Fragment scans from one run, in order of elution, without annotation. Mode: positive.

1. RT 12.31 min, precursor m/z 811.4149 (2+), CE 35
strong (>30%): 680.1224 736.5615
medium (5-30%): 665.7824 666.5115 681.0566 722.6661 737.5164 788.0704 793.5325 801.6559 1065.5051 1164.5651 1165.5696 1221.5865 1222.5778
weak (<5%): 723.5672 727.7225 788.9756 994.5017 1066.4792 1166.5890

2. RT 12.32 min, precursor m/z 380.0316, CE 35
strong (>30%): 312.0131
medium (5-30%): 311.2654
weak (<5%): 249.0498 310.0776

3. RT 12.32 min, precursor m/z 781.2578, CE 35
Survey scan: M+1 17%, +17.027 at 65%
strong (>30%): 322.0952 341.4125 457.0904 509.1227 517.0914 605.8051 615.7419 623.4960 690.5104 697.4839 698.2778 725.2250 762.5623
medium (5-30%): 284.9536 448.7309 541.7316 594.3759 604.5856 627.6531 648.7386 649.7255 662.1623 663.2367 683.2820

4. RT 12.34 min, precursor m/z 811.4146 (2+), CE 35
strong (>30%): 680.0627 736.3242 737.0144
medium (5-30%): 665.8259 666.5817 681.0130 722.6950 728.0244 788.1428 788.9661 793.6530 802.0977 1065.3931 1066.4841 1164.5161 1165.5544 1221.5618 1222.6194
weak (<5%): 723.5347 737.9471 792.8382 801.3176 994.4918 1166.7356 1223.6492

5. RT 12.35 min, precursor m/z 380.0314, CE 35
strong (>30%): 312.0255
medium (5-30%): 249.1711 311.2576
weak (<5%): 310.1223

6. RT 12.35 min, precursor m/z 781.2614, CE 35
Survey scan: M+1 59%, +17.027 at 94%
strong (>30%): 326.9545 379.3645 417.0767 449.4510 457.2496 606.1270 618.9592 650.2604 652.4085 684.6083 698.5333 762.8176
medium (5-30%): 259.1544 291.3611 322.9587 325.0841 403.0182 492.4908 497.7707 537.7612 599.8622 612.9216 630.3677 635.4470 637.3669 697.3914 720.9324

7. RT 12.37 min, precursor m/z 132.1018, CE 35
strong (>30%): 86.1094

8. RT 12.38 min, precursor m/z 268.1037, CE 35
strong (>30%): 136.1099

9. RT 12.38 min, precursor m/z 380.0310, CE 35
strong (>30%): 312.0124
medium (5-30%): 249.0726 311.2512
weak (<5%): 310.0790

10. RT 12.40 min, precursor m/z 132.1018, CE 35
strong (>30%): 86.1174

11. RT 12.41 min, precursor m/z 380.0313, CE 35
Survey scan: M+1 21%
strong (>30%): 311.8653
medium (5-30%): 249.0874

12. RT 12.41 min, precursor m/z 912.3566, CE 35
strong (>30%): 285.0228 307.0372 457.1989 458.4389 459.1807 648.8495 780.3926 896.0900
medium (5-30%): 278.7112 287.1389 324.9880 343.0469 344.8010 364.4215 365.0430 366.0953 382.8735 402.9214 416.9587 440.9731 456.5477 475.0856 496.5556 498.5671 516.7516 572.7621 594.9643 611.5192 613.4150 628.2858 630.8477 648.1978 751.0469 753.1831 882.8624 885.3219

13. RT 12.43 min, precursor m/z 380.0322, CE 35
strong (>30%): 311.9185
weak (<5%): 249.1194

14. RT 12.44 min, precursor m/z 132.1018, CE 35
strong (>30%): 86.1068

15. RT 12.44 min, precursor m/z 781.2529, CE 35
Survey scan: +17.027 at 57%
strong (>30%): 762.9066
medium (5-30%): 229.2369 305.8421 326.7932 343.0595 351.1819 365.7905 419.0231 419.9841 456.9908 458.1191 465.4002 541.6186 545.3691 588.9851 599.7048 612.3751 613.1807 617.9175 619.6236 622.3162 630.0202 631.4663 648.8129 650.1555 662.6434 691.0355 698.7404 745.1001 767.7137
weak (<5%): 365.0244 439.0373 578.2119

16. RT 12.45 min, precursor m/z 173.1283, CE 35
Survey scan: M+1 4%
strong (>30%): 131.9803 144.9707
medium (5-30%): 115.0670 127.0812 128.9341 143.0238 150.0532 155.1907 164.1293
weak (<5%): 99.0946 108.1113

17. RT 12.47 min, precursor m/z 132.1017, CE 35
strong (>30%): 86.0957

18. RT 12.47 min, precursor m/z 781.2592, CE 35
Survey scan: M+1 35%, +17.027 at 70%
strong (>30%): 307.0284 347.1700 394.3235 439.0958 440.4315 458.7781 599.6442 605.7603 662.4750 668.6270 697.4865 698.3987 744.4422 763.2005
medium (5-30%): 237.2342 293.0144 325.1942 335.9612 350.1290 365.3744 441.1163 457.4509 501.5493 557.1461 560.8340 574.8289 612.1519 628.9551 648.9694 649.6941 650.3615 663.5104 686.8011 710.1445 721.0944 745.9130

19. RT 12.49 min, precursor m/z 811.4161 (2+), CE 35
strong (>30%): 680.0880 736.3532 736.9816
medium (5-30%): 666.1252 680.9734 722.3268 723.0405 727.7027 788.1722 789.0010 793.1644 794.1107 801.7111 994.4126 1065.4773 1066.5237 1164.4697 1165.5349 1221.5698 1222.6040
weak (<5%): 308.2307 439.3470 666.9233 738.0041 995.4671 1166.6475

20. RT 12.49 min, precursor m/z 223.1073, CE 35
strong (>30%): 207.0539
medium (5-30%): 209.0807

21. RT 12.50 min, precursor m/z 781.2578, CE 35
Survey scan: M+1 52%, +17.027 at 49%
strong (>30%): 254.7220 325.0378 326.2672 364.7118 458.9086 516.4200 605.9833 628.6971 684.5145 697.3879 763.2121
medium (5-30%): 249.1081 285.1749 286.0110 287.0911 307.1750 308.1236 314.8520 322.8772 327.1069 342.7839 344.0581 365.6993 401.4152 404.0784 422.2866 457.2618 460.0615 499.3495 528.6076 529.2808 589.2075 603.9336 682.9720 700.6428 762.2029

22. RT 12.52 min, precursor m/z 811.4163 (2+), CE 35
strong (>30%): 680.1005 736.2941 737.0250
medium (5-30%): 665.8041 666.4898 681.1028 722.6276 727.7703 728.5322 737.9597 788.0656 789.1530 793.2150 794.1146 801.7388 994.4736 1065.5051 1066.5300 1164.5605 1165.6021 1166.5797 1221.5925 1222.6414
weak (<5%): 308.2358 456.1736 723.4460

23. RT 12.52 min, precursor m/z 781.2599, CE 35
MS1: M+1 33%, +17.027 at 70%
strong (>30%): 254.9597 325.0344 326.9722 364.8682 457.0195 629.1321 769.1378
medium (5-30%): 246.2112 249.1118 279.0629 285.0081 291.1756 306.9744 309.1385 343.7972 347.1680 351.2451 366.1844 440.8765 441.9691 446.9468 458.5490 459.4976 497.1363 499.9125 516.4760 517.1660 555.5084 610.2305 631.0411 631.9843 646.5062 648.6526 697.4096 698.3785 763.2679

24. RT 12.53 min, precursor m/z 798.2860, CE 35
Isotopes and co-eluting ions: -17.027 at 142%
strong (>30%): 232.2504 286.1026 384.1634 515.5927 546.3190 547.8774 553.2232 578.3323 621.1253 623.7570 652.1891 664.7289 666.9454 669.2739 679.6960 761.5319
medium (5-30%): 440.7816 621.9321

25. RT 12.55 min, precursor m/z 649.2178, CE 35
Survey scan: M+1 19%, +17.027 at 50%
strong (>30%): 284.8252 307.1487 309.0540 325.1483 345.0617 438.7022 457.0320 499.3151 516.7332 575.8954 583.9538 587.2985 613.4564 626.9490 631.1144
medium (5-30%): 255.1553 277.1582 314.3572 337.1760 346.0074 389.3165 410.9953 441.1028 444.0935 458.8076 472.4714 490.3796 497.2141 501.9410 530.9279 533.7060 543.3749 558.3722 559.0810 584.6217 605.2519

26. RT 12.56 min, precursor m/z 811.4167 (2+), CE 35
strong (>30%): 680.0855 736.3154 737.0456
medium (5-30%): 665.7792 666.5595 680.9923 722.6362 727.7476 788.1180 789.0410 793.2154 794.0870 801.7277 994.4356 1065.4766 1066.5349 1164.5608 1165.5450 1221.5791 1222.5759
weak (<5%): 439.3214 456.3184 723.5912 780.4379 1166.5782

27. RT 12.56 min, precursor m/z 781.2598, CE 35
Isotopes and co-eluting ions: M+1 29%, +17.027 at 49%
strong (>30%): 254.9886 284.8444 325.0169 327.0125 364.9064 457.0660
medium (5-30%): 269.1690 285.8419 287.1013 291.0760 308.9847 325.9841 335.2238 342.7098 346.9868 364.1598 365.8358 458.4003 459.0208 486.0309 498.5133 499.5480 501.1700 508.2397 516.4834 610.0385 628.1349 629.1101 631.0323 648.4096 698.5101 700.9316 703.1005 707.9316 712.3585 763.4931

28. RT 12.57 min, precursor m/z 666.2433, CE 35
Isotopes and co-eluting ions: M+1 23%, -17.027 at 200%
strong (>30%): 648.7135
medium (5-30%): 284.9342 325.0894 326.7148 355.1085 427.1032 456.9133 458.8523 516.3768 534.3063 548.3213 578.5856 584.7308 613.1634 621.5135 622.1793 630.9130 651.1256
weak (<5%): 306.9576 342.9860 386.1873 429.2158 432.1444 475.8239 517.2062 518.3922 539.3944 551.7885 560.1940 564.0046 612.1064 620.1648

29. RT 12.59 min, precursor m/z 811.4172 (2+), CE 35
strong (>30%): 680.1580 736.5707
medium (5-30%): 666.1252 681.0406 722.3622 723.1678 737.5867 788.1900 793.3295 1065.5325 1164.5156 1165.5813 1221.5081
weak (<5%): 667.0090 727.7409 789.1808 794.1628 801.6865 994.3898 1066.4670 1222.5458

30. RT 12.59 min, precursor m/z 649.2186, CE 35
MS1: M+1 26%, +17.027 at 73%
strong (>30%): 285.1266 322.9300 325.2332 343.0846 456.9353 458.6897 471.0500 486.9507 496.0190 545.3513 569.6080 585.1754 630.2726 632.9781
medium (5-30%): 268.8083 305.1581 307.0582 326.8670 413.1254 432.9432 439.4204 485.2529 498.1011 499.1439 501.3026 503.2311 514.9290 516.3331 538.1433 543.0715 558.8636 612.7603 631.5065

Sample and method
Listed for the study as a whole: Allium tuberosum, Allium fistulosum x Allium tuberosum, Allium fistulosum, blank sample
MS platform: LTQ-FT (Thermo Fisher Scientific)
Sample: cultivar: Nakamidori; tissue: leaf; organism: Allium fistulosum x Allium tuberosum
Dataset: Comaparaive metabolite analysis of three Allium species
